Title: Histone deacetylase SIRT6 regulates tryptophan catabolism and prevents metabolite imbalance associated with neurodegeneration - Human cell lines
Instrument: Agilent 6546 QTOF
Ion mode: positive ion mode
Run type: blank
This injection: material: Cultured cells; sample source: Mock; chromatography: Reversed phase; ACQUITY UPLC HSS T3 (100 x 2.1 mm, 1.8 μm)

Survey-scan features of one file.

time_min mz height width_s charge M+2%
7.40 362.241 2.5e4 4 - -
7.40 482.094 1.7e4 5 - -
7.40 360.060 1.3e4 5 - -
7.40 455.248 1.2e4 5 - -
7.40 497.255 1.1e4 9 - -
7.42 215.125 6.6e4 9 1 -
7.42 193.143 2.0e4 10 - -
7.42 340.258 1.3e4 5 - -
7.44 227.104 7.5e4 6 2 -
7.44 460.310 4.2e4 5 - -
7.44 400.291 1.9e4 9 - -
7.44 505.221 1.8e4 5 - -
7.44 213.159 1.8e4 5 - -
7.46 314.217 5.7e4 5 1 -
7.46 289.161 4.6e4 8 1 -
7.46 319.172 4.3e4 5 - -
7.46 267.180 2.0e4 9 - -
7.46 235.090 1.8e4 6 - -
7.46 143.070 1.7e4 6 - -
7.46 657.329 1.5e4 11 1 -
7.46 358.243 1.4e4 6 - -
7.46 297.190 1.4e4 5 - -
7.46 499.205 1.3e4 5 - -
7.46 363.198 1.2e4 5 - -
7.48 213.123 1.3e4 5 - -
7.51 245.186 4.3e4 6 - -
7.51 158.117 2.6e4 5 - -
7.51 416.212 1.0e4 9 - -
7.51 177.134 9.8e3 23 - -
7.53 237.120 1.8e4 13 - -
7.53 536.326 1.0e4 6 - -
7.53 421.167 9.9e3 8 - -
7.55 203.138 2.6e4 5 - -
7.55 328.196 2.6e4 5 - -
7.55 333.151 1.9e4 5 - -
7.55 499.273 1.7e4 6 - -
7.57 287.146 5.6e4 5 - -
7.57 446.258 4.2e4 6 1 -
7.57 701.355 2.9e4 10 1 -
7.57 167.033 2.4e4 6 - -
